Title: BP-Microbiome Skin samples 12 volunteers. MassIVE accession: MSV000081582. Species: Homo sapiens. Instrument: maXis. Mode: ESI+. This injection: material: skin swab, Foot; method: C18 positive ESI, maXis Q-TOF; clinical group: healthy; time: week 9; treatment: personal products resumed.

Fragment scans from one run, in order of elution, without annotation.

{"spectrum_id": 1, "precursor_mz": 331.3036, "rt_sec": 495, "msms": [[79.0163,47],[105.0366,50],[109.1030,34],[117.0779,37],[145.1036,37],[149.0584,50],[150.0565,54],[162.9101,44],[181.1204,54],[189.1205,45],[200.8584,40],[241.0941,51],[275.2063,48],[276.2362,59],[289.1806,44],[313.2941,100],[314.2896,27],[315.1359,41],[326.1131,31],[329.1933,44],[331.3005,77]]}

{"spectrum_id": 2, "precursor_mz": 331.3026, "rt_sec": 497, "msms": [[95.0852,51],[99.0471,22],[105.0325,34],[131.0898,56],[132.9875,62],[149.0609,100],[150.0613,31],[197.1818,41],[211.1491,43],[216.9190,43],[247.2413,27],[271.0831,30],[274.8734,20],[294.1781,35],[295.1472,30],[295.2941,27],[308.8578,36],[313.2965,30],[314.1979,21],[314.2860,7],[329.1897,45],[331.3037,99]]}

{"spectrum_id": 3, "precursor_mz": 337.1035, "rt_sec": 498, "msms": [[151.0932,20],[159.8244,10],[184.8827,30],[184.9070,22],[233.1509,23],[293.0066,39],[297.2789,25],[312.8640,29],[319.2881,16],[321.1674,25],[328.0691,9],[335.1497,32],[335.2953,38],[337.1050,100]]}

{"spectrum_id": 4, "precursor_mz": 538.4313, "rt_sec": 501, "msms": [[89.0607,20],[103.0798,18],[115.0372,18],[123.0591,17],[127.1511,18],[164.1127,16],[177.1129,21],[183.2134,28],[185.8896,19],[214.8920,20],[227.1378,20],[231.0583,17],[240.1570,19],[249.1300,20],[262.8337,19],[264.2731,20],[265.8654,26],[267.1440,19],[268.8428,20],[283.1781,23],[286.8430,18],[329.2982,17],[392.9504,16],[493.4176,48],[521.4049,19],[523.3706,16],[535.6343,16],[538.4268,100]]}

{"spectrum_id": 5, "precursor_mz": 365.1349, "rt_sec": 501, "msms": [[89.0604,27],[90.9766,31],[139.1086,20],[149.0276,100],[151.0958,54],[154.1311,21],[158.9762,23],[184.8882,39],[202.9007,10],[226.1681,45],[226.9521,29],[229.7578,5],[252.8744,39],[254.8733,27],[297.2448,27],[321.0287,23],[338.9052,35],[347.2968,46],[363.2275,27],[365.1389,70]]}

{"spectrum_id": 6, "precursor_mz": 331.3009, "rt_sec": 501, "msms": [[105.0306,15],[110.9568,4],[147.0860,33],[149.0617,100],[205.0784,20],[240.2710,29],[249.1551,31],[250.1571,30],[252.1829,19],[262.1413,29],[272.8767,21],[286.8464,28],[299.2256,41],[304.0869,28],[305.9061,29],[307.2113,43],[313.2933,41],[329.1864,30],[331.3048,38]]}

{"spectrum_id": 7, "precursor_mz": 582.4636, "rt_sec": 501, "msms": [[92.0587,54],[99.0472,73],[101.0694,48],[111.1223,63],[133.1000,52],[134.0880,67],[135.1190,83],[149.1278,48],[183.2134,49],[184.8882,64],[226.9550,51],[233.2512,56],[238.1464,56],[247.1697,50],[283.1782,55],[285.2829,55],[293.1667,61],[327.2021,70],[328.9016,52],[339.3079,59],[364.8357,59],[383.3623,100],[384.3725,54],[384.4419,50],[479.0938,63],[563.2548,51],[568.5275,60],[582.4566,79]]}

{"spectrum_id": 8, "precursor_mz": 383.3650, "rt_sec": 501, "msms": [[109.0990,35],[121.0977,44],[147.1752,28],[161.1315,44],[172.1167,50],[175.9597,51],[201.1573,39],[207.2104,63],[223.0785,57],[239.1968,42],[239.2337,30],[240.1477,54],[241.0265,61],[258.2261,40],[261.2562,51],[267.1635,48],[274.1359,13],[287.2674,35],[311.1752,59],[342.8691,42],[349.2110,47],[350.3114,44],[353.7129,61],[358.8121,30],[365.3029,57],[367.3270,37],[383.3619,100]]}

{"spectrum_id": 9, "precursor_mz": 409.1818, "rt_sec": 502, "msms": [[96.9945,20],[115.0884,15],[116.0514,41],[124.1265,8],[172.1157,100],[172.1439,26],[173.1123,16],[173.1583,22],[174.1135,14],[181.1715,10],[185.8815,12],[204.0853,44],[211.1176,20],[217.9276,15],[226.9521,20],[236.1597,8],[250.1666,17],[260.9293,9],[272.9424,12],[313.1773,16],[342.8618,4],[355.2176,17],[362.7882,14],[365.2991,19],[366.1964,10],[368.1505,5],[381.2835,15]]}

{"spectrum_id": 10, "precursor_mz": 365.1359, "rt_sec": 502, "msms": [[141.0638,28],[151.0983,33],[158.9658,26],[184.8909,26],[208.8821,13],[226.9551,22],[228.9540,31],[304.3123,36],[339.8135,22],[347.2894,21],[347.3191,17],[349.2185,34],[351.1827,38],[360.7729,13],[361.1581,15],[365.1347,100]]}

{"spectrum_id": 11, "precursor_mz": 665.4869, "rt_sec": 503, "msms": [[133.1069,37],[218.2035,25],[227.1408,25],[248.0832,26],[261.1156,22],[263.1787,26],[267.1733,24],[276.8282,23],[295.1100,22],[302.1350,28],[309.2356,28],[332.8358,35],[347.3154,26],[351.1417,25],[369.1581,27],[371.1890,24],[385.2024,28],[393.0412,25],[421.3739,39],[423.3022,26],[447.2975,24],[497.2284,30],[497.9778,40],[599.3116,26],[629.4849,23],[662.4188,31],[663.4623,85],[665.4941,100]]}

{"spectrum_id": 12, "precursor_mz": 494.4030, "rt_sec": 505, "msms": [[111.0845,46],[111.1138,46],[129.0556,57],[133.0826,44],[144.0757,43],[151.0931,43],[165.0433,45],[173.1414,68],[239.1780,38],[277.2017,43],[285.2859,42],[311.2870,52],[330.9195,53],[341.2546,35],[357.1454,41],[358.8643,53],[373.2634,39],[421.0183,43],[425.3121,40],[449.3879,53],[450.3776,47],[450.4388,50],[451.3759,42],[457.3590,46],[460.7835,38],[477.4095,86],[484.3507,41],[494.3988,100]]}

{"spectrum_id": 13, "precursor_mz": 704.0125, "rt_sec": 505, "msms": [[117.0917,58],[164.0921,68],[177.1137,83],[184.8933,61],[187.1437,59],[189.1177,71],[210.0902,67],[219.1292,55],[239.0735,62],[239.1319,65],[270.0727,68],[290.7479,74],[345.9011,61],[421.2753,65],[441.2214,58],[449.3088,53],[455.3673,54],[472.1912,56],[480.4256,60],[546.4070,55],[614.4772,67],[619.4396,56],[687.4958,54],[690.4543,58],[695.5147,100],[701.4410,59],[701.5252,80],[704.0048,80]]}

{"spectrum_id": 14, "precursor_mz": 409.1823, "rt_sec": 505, "msms": [[116.0541,35],[164.9054,43],[172.1141,100],[180.0918,16],[195.1243,55],[204.0858,25],[216.9277,18],[220.1633,41],[228.8875,32],[250.1631,24],[270.8573,35],[286.8427,23],[313.1733,24],[319.8219,24],[361.7548,28],[379.3175,4],[382.1180,10]]}

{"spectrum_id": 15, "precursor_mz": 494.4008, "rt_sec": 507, "msms": [[83.0876,64],[89.0585,78],[133.0862,90],[149.0550,67],[153.0077,76],[159.1190,58],[166.1281,62],[184.8854,61],[195.1373,90],[209.9550,78],[223.1675,76],[226.2218,76],[241.2178,67],[244.8592,100],[263.1431,65],[265.2433,72],[267.1058,72],[270.3147,60],[298.2806,61],[312.3193,71],[435.2874,57],[439.8575,61],[449.3824,83],[459.4067,79],[468.3507,58],[472.7837,58],[478.4184,93],[492.3023,72]]}

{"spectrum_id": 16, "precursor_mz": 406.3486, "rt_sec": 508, "msms": [[90.9766,43],[133.0839,47],[149.0574,20],[151.0975,76],[167.0723,43],[172.1151,36],[179.0918,100],[190.0814,10],[197.0982,39],[223.0963,59],[243.1885,28],[254.2009,31],[277.2914,34],[279.1615,32],[292.2007,29],[339.1467,30],[361.3206,36],[362.3332,44],[363.3069,33],[363.3524,27],[365.1546,23],[370.8480,24],[374.0745,39],[389.3238,29],[390.3224,39],[391.3402,25],[406.3449,46]]}

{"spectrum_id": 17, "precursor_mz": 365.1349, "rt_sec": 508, "msms": [[91.9767,17],[161.0759,27],[170.1206,4],[179.0824,20],[183.1030,40],[184.8935,25],[200.8642,24],[203.0507,33],[299.1877,20],[307.2216,34],[347.2707,34],[347.3194,37],[363.2804,11],[365.1352,100]]}

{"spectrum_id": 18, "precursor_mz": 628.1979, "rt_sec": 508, "msms": [[123.0723,30],[167.0517,31],[191.1078,38],[207.0301,32],[223.0673,67],[223.1260,33],[243.1482,34],[247.1571,29],[266.9902,29],[288.0562,31],[289.2147,45],[295.1953,29],[297.0870,31],[299.0663,45],[300.0583,34],[324.9843,33],[353.3241,39],[355.0664,41],[356.0779,35],[371.1016,100],[400.7238,29],[427.3689,29],[429.0926,30],[430.0897,31],[507.4488,31],[561.0723,29],[581.4691,31],[626.4892,33]]}

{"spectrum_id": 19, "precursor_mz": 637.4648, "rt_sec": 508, "msms": [[89.0604,61],[99.0748,49],[107.9682,44],[113.1347,54],[186.1417,50],[193.1248,55],[198.2385,47],[244.2126,52],[279.1913,51],[279.2312,45],[283.1882,51],[329.2420,100],[381.1902,60],[391.2223,59],[423.3755,51],[441.3471,71],[471.3152,51],[471.3540,61],[475.8272,44],[605.4637,50],[628.9545,60],[634.0815,52],[634.1481,61],[634.4322,45],[635.0330,53],[635.4414,89],[635.4921,67],[635.9049,46]]}

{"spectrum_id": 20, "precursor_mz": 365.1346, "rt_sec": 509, "msms": [[93.0722,34],[150.9979,28],[167.0310,19],[179.0875,33],[185.1881,30],[185.8867,26],[198.8686,26],[230.1253,37],[241.2948,4],[243.1015,23],[250.8742,24],[258.2482,24],[321.3062,12],[347.1889,17],[347.8708,23],[363.2763,24],[365.1339,100]]}

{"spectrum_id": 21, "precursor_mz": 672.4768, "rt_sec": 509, "msms": [[107.0591,54],[125.1005,40],[143.1048,51],[153.0051,57],[159.1039,51],[172.1072,54],[174.1369,45],[189.1205,58],[197.1511,41],[201.1261,41],[213.1208,50],[228.1333,42],[245.1920,66],[257.1536,62],[299.7207,43],[305.1934,44],[311.1678,40],[353.3089,41],[394.2278,48],[397.2222,100],[399.2286,48],[415.2381,51],[453.3250,44],[477.3197,54],[483.3619,46],[636.5111,41],[653.4691,63],[669.5262,47]]}

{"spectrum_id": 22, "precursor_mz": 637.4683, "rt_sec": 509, "msms": [[85.1037,66],[97.1060,71],[113.1282,56],[117.0930,68],[128.1179,40],[133.0888,46],[153.1674,64],[167.1030,45],[177.1099,50],[209.0772,51],[214.1144,51],[254.1848,44],[259.1498,42],[295.1882,100],[298.8437,50],[301.2921,53],[310.3093,46],[356.2894,58],[359.7725,58],[415.2989,41],[420.7818,41],[507.1126,47],[628.9406,47],[628.9970,56],[629.4542,74],[631.4407,41],[635.4677,68],[635.5460,41]]}

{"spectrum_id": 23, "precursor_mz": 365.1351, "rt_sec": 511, "msms": [[151.0370,21],[226.9458,40],[243.0520,29],[249.0702,25],[296.8573,18],[315.2242,26],[321.7946,42],[331.1873,30],[347.2853,23],[361.0179,33],[363.1589,30],[365.1378,100]]}

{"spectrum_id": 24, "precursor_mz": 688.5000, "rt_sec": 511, "msms": [[135.1119,30],[163.1056,33],[166.1228,40],[173.1153,32],[175.1316,37],[177.1059,38],[189.1014,33],[199.1295,32],[205.1493,30],[219.0645,37],[227.1268,48],[229.1402,35],[253.1400,29],[351.1711,30],[387.0770,33],[397.2224,100],[415.2241,45],[416.2353,31],[418.3388,30],[455.3717,36],[470.3739,36],[495.3279,31],[523.3474,34],[550.7838,32],[662.4537,30],[685.4553,45],[686.5099,41],[688.4902,31]]}

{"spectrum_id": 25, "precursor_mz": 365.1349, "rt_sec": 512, "msms": [[90.9765,42],[127.1074,40],[182.9523,40],[194.9966,43],[198.0229,40],[209.1175,26],[219.9038,13],[226.9488,100],[319.3529,50],[323.8841,25],[363.3257,27],[365.1385,97]]}

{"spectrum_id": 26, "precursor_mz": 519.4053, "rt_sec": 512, "msms": [[114.9859,48],[115.1102,50],[117.0865,79],[158.9673,40],[173.1467,42],[175.1378,37],[203.1582,61],[209.1664,41],[210.9181,40],[231.2062,45],[233.1829,52],[243.1729,40],[261.1988,42],[273.1688,60],[301.2127,51],[384.7417,35],[405.3169,45],[416.2718,45],[429.2817,41],[438.3617,35],[449.3228,100],[450.3208,39],[453.3928,37],[513.3813,60],[516.3629,35],[517.3427,40],[517.8365,62],[519.4074,54]]}

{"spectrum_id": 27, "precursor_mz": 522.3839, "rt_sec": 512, "msms": [[99.0787,37],[101.0973,67],[115.1151,100],[116.1120,92],[117.0899,46],[127.1433,46],[173.1557,46],[177.1270,50],[185.9897,43],[203.0138,36],[214.1523,48],[222.0818,34],[226.9578,50],[231.2062,70],[233.1690,50],[290.2363,37],[308.2676,46],[309.1863,52],[320.8645,55],[327.1910,44],[329.2835,40],[330.1751,35],[407.7740,33],[454.7907,51],[482.3536,33],[520.0237,36],[520.1416,40],[520.2323,32]]}

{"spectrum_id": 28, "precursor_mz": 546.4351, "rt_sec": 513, "msms": [[90.9784,27],[117.0694,24],[133.0862,27],[140.0668,25],[141.1676,31],[171.0995,30],[177.1588,36],[226.8740,26],[227.1267,42],[243.1574,38],[243.9423,23],[245.1383,42],[267.2641,34],[296.2344,32],[298.2290,27],[341.3073,100],[343.3070,25],[353.7949,26],[392.9620,25],[414.7645,27],[468.3978,27],[477.1678,24],[510.3934,23],[511.3956,71],[512.3995,24],[540.9050,32],[541.3825,26],[543.4003,23]]}

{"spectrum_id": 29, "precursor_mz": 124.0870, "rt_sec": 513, "msms": [[109.5062,20],[124.0854,100]]}

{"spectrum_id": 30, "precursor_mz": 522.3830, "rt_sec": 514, "msms": [[97.0668,87],[109.1010,81],[115.1143,74],[123.0413,57],[145.1228,81],[159.1365,67],[161.1339,60],[162.9077,65],[173.1180,60],[175.1562,89],[177.0874,64],[186.1308,72],[214.1553,75],[221.0403,63],[222.9062,80],[236.9881,70],[290.2194,67],[319.7510,85],[327.2342,72],[349.2404,85],[360.7877,52],[381.3259,100],[423.3222,65],[427.2948,76],[429.2777,64],[434.8560,65],[513.3679,55],[520.8583,55]]}
